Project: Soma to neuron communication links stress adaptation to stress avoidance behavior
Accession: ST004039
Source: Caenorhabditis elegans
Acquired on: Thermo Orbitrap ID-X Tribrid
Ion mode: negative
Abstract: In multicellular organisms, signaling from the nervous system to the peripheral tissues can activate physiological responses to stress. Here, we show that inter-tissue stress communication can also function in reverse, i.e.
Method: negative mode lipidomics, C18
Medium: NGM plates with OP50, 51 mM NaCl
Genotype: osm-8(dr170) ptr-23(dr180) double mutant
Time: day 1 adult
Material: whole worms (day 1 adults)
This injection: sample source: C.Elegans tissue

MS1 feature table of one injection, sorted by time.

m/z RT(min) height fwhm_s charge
786.609 17.25 6.0e5 8 1
739.645 17.30 5.3e5 5 1
904.708 17.30 4.9e5 6 1
714.625 17.33 4.8e6 6 1
859.690 17.33 2.4e6 9 1
654.604 17.33 1.9e6 6 1
717.599 17.33 1.0e6 8 1
741.661 17.33 7.0e5 6 1
755.640 17.35 1.1e7 6 1
423.420 17.35 1.8e6 8 1
527.447 17.35 1.3e6 8 1
758.615 17.35 6.9e5 6 1
753.624 17.35 6.2e5 6 1
872.682 17.38 2.0e7 6 1
812.660 17.38 2.6e6 6 1
875.657 17.38 1.9e6 6 1
772.585 17.38 1.7e6 8 1
954.685 17.38 1.0e6 8 1
848.638 17.38 7.1e5 8 1
744.591 17.40 4.8e6 8 1
742.575 17.40 3.2e6 6 1
652.588 17.40 4.5e5 6 1
889.700 17.43 2.8e6 8 1
798.601 17.48 1.8e6 8 1
904.708 17.50 1.2e6 6 1
727.573 17.55 3.8e6 6 1
921.727 17.55 8.2e5 8 1
666.604 17.55 5.1e5 8 1
696.614 17.58 4.5e6 6 1
744.591 17.58 4.5e6 8 1
679.551 17.58 1.3e6 11 1
636.593 17.58 1.2e6 6 1
699.589 17.58 1.1e6 6 1
826.593 17.60 5.2e5 8 1
841.640 17.63 4.7e5 6 -
654.604 17.66 1.8e6 8 1
728.641 17.68 2.9e6 8 1
731.615 17.68 8.3e5 8 1
886.698 17.71 2.5e6 6 1
786.601 17.71 2.2e6 8 1
756.590 17.71 1.8e6 8 1
684.614 17.71 1.1e6 6 1
737.629 17.73 5.6e5 6 1
824.616 17.73 5.1e5 8 1
669.578 17.76 5.1e6 8 1
766.565 17.76 1.9e6 8 1
606.582 17.76 1.1e6 8 1
728.620 17.76 1.0e6 8 1
642.559 17.76 1.0e6 8 1
666.604 17.78 4.1e7 8 1
696.614 17.78 2.9e7 6 1
636.593 17.78 7.7e6 6 1
699.589 17.78 4.5e6 6 1
437.436 17.78 3.2e6 6 1
796.575 17.78 1.4e6 8 1
778.617 17.78 1.2e6 6 1
672.570 17.78 1.2e6 8 1
758.629 17.78 9.1e5 8 1
720.575 17.78 5.6e5 8 1
750.586 17.78 5.4e5 6 1
1304.204 17.78 4.8e5 6 -
1274.194 17.78 4.7e5 5 1
748.606 17.78 4.7e5 6 1
652.588 17.78 4.6e5 6 1
693.567 17.83 1.8e6 11 1
728.641 17.86 2.0e7 8 1
668.620 17.86 7.2e6 6 1
828.602 17.86 1.6e6 8 1
810.643 17.86 9.2e5 6 1
790.656 17.86 9.0e5 8 1
731.615 17.88 4.0e6 8 1
886.698 17.88 3.7e6 8 1
704.596 17.88 1.3e6 8 1
873.706 17.88 7.2e5 8 1
782.612 17.88 6.2e5 6 1
826.676 17.88 5.0e5 8 1
786.601 17.91 2.1e6 8 1
758.606 17.91 1.1e6 9 1
903.716 17.96 2.1e6 8 1
651.604 17.99 7.7e5 6 1
918.724 18.01 1.2e6 6 1
713.604 18.09 4.1e6 8 1
710.630 18.11 2.5e7 6 1
650.609 18.11 6.1e6 6 1
680.619 18.11 1.5e6 8 1
686.585 18.11 1.3e6 8 1
810.591 18.11 1.2e6 8 1
792.633 18.11 1.0e6 6 -
772.645 18.11 8.7e5 8 -
627.557 18.14 3.8e6 6 1
668.620 18.16 1.3e7 8 1
742.656 18.16 3.1e6 8 1
681.567 18.16 1.1e6 11 1
671.594 18.16 1.1e6 6 1
683.638 18.16 4.4e5 6 -
751.645 18.19 1.0e7 6 1
800.616 18.19 2.1e6 8 1
900.713 18.19 1.1e6 8 -
833.648 18.19 5.8e5 6 1
797.382 18.21 1.2e6 6 1
655.552 18.21 4.6e5 6 -
698.630 18.21 4.6e5 6 -
794.407 18.24 2.5e6 6 1
313.078 18.24 5.3e5 6 -
755.603 18.27 2.7e6 12 1
917.732 18.27 5.0e5 8 1
710.630 18.29 1.1e8 6 1
650.609 18.29 2.4e7 6 1
713.604 18.29 1.3e7 6 1
680.619 18.29 1.0e7 6 1
810.591 18.29 3.5e6 6 1
792.633 18.29 2.6e6 6 1
1362.246 18.29 2.6e6 6 1
686.585 18.29 2.5e6 8 1
772.645 18.29 2.1e6 6 1
764.601 18.29 1.1e6 8 1
683.594 18.29 9.0e5 6 1
1302.226 18.29 8.6e5 6 1
696.615 18.29 7.6e5 6 1
796.667 18.29 6.6e5 6 1
800.568 18.29 5.4e5 6 -
714.653 18.29 5.2e5 6 -
934.880 18.29 5.0e5 6 1
783.671 18.32 2.0e6 6 1
742.656 18.37 5.6e6 6 1
900.714 18.37 2.1e6 6 1
745.631 18.37 1.4e6 6 1
683.638 18.37 9.7e5 6 1
842.617 18.37 4.9e5 6 1
451.452 18.37 4.6e5 6 -
718.612 18.37 4.3e5 6 -
755.604 18.54 4.2e6 6 1
451.452 18.54 2.0e6 6 1
724.646 18.57 2.6e7 6 1
694.635 18.57 6.3e6 6 1
664.624 18.57 5.6e6 6 1
727.620 18.57 2.6e6 6 1
795.629 18.57 1.3e6 6 1
700.601 18.57 8.9e5 6 1
824.607 18.57 8.0e5 6 1
806.648 18.57 7.2e5 6 -
786.661 18.57 6.5e5 6 -
797.651 18.60 6.0e5 6 1
756.672 18.62 2.2e6 6 1
914.729 18.62 6.8e5 6 1
682.635 18.65 2.6e6 6 1
759.646 18.65 4.6e5 6 -
685.610 18.65 4.4e5 5 -
712.646 18.67 1.2e6 8 1
724.646 18.72 2.3e7 8 1
664.624 18.72 4.9e6 8 1
727.620 18.72 3.8e6 8 1
700.601 18.72 1.3e6 8 1
824.607 18.72 1.2e6 8 1
806.648 18.72 9.7e5 8 1
694.635 18.75 2.0e7 6 1
697.610 18.75 2.2e6 6 1
794.596 18.75 6.8e5 6 1
786.661 18.75 6.7e5 8 1
634.612 18.75 5.3e5 6 -
670.591 18.75 5.0e5 6 1
756.651 18.75 4.6e5 6 1
756.672 18.80 5.9e6 6 1
696.651 18.80 1.9e6 5 1
759.646 18.80 1.2e6 6 1
732.627 18.80 5.1e5 6 1
665.572 18.87 8.8e5 8 1
465.467 18.87 8.5e5 6 1
738.661 18.98 8.8e6 8 1
678.640 18.98 1.8e6 8 1
741.636 18.98 1.5e6 6 1
714.617 18.98 6.3e5 6 1
708.651 19.00 2.5e6 6 1
770.687 19.03 2.1e6 8 1
696.651 19.08 6.7e6 6 1
655.588 19.08 1.6e6 6 1
822.439 19.10 5.2e6 6 1
825.413 19.10 1.5e6 6 1
683.583 19.13 2.4e6 6 1
820.664 19.13 6.1e5 9 1
738.661 19.15 1.4e7 8 1
708.651 19.15 4.0e6 6 1
678.640 19.15 2.9e6 8 1
741.636 19.15 2.0e6 8 1
714.617 19.15 8.2e5 8 1
838.622 19.15 5.1e5 6 1
770.687 19.18 2.1e6 6 1
710.666 19.31 9.0e5 6 1
752.676 19.36 9.0e6 8 1
692.655 19.36 1.7e6 8 1
755.651 19.36 1.1e6 6 1
728.632 19.36 4.7e5 5 -
722.666 19.38 1.9e6 6 1
784.702 19.41 7.3e5 6 1
710.666 19.46 2.8e6 6 1
479.483 19.49 8.4e5 6 1
1030.783 19.49 5.7e5 6 1
740.677 19.49 5.1e5 6 1
722.666 19.54 3.8e6 6 1
784.703 19.54 3.0e6 6 1
966.788 19.61 8.0e5 6 1
736.682 19.71 2.2e6 6 1
968.803 19.74 5.2e5 6 1
850.469 19.79 6.9e6 6 1
724.682 19.79 2.0e6 6 1
853.444 19.79 1.2e6 6 1
1008.798 19.79 7.7e5 6 1
912.485 19.79 5.5e5 6 1
1014.788 19.79 5.1e5 6 1
768.708 19.82 4.8e5 6 1
982.783 19.82 4.5e5 8 1
738.698 19.94 1.0e6 6 1
283.264 20.15 7.4e6 134 -
992.804 20.17 4.7e5 6 1
284.267 20.22 1.4e6 135 -
878.501 20.25 6.9e6 6 1
881.475 20.25 6.0e5 5 -
994.819 20.25 4.8e5 6 1
994.819 20.43 1.2e6 6 1
996.835 20.48 8.3e5 5 1
906.532 20.59 4.4e6 5 1
934.563 20.84 1.6e6 4 1
962.594 21.07 5.1e5 4 1
993.832 21.19 4.6e5 7 1
287.994 21.36 6.4e6 318 1
288.030 21.48 1.2e6 153 1
390.313 21.88 5.2e5 290 -
389.309 22.10 2.4e6 419 -
305.023 26.35 4.2e6 7 1
387.026 26.35 3.3e6 7 1
469.029 26.35 2.0e6 7 1
551.032 26.35 1.5e6 7 1
633.035 26.35 8.2e5 5 1
715.038 26.35 5.8e5 5 1
